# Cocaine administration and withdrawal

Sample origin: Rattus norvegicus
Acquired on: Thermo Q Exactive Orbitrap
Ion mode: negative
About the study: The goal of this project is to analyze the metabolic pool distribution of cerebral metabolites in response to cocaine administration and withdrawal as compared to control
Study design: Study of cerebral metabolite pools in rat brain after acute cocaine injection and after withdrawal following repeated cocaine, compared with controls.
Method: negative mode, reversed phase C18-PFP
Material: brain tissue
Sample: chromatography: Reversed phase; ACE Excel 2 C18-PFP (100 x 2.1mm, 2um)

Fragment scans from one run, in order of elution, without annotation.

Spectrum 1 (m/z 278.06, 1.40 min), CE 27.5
259.95,12
230.01,46
218.08,13
200.13,4
187.96,100
160.99,9
158.13,5
116.02,13
100.94,7

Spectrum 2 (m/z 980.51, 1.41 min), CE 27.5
950.23,56
941.27,99
920.33,82
900.70,3
899.82,22
899.21,100
869.25,27
860.39,45
839.35,41
827.17,7
819.16,5
818.21,73
817.51,6
809.23,5
788.33,9
779.53,19
707.38,5
665.09,3
647.22,12
485.16,3

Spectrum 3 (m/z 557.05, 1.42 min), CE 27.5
278.03,100
230.05,4
188.12,14

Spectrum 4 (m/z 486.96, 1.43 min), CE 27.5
243.13,100
200.08,3

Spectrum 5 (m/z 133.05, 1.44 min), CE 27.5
133.17,100

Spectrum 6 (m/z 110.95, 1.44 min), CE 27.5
111.07,100

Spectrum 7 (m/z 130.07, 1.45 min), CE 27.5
129.95,100

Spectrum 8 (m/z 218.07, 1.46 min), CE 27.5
145.98,8
87.90,100

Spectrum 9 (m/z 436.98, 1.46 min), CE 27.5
218.10,100

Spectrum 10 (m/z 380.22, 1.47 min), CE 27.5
363.25,21
362.16,100
251.06,10
234.10,12
219.08,3

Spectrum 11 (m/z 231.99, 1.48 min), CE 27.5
153.10,9
151.97,100
151.18,17
80.99,5
79.97,4

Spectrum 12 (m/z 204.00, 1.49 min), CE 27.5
160.96,6
159.96,100
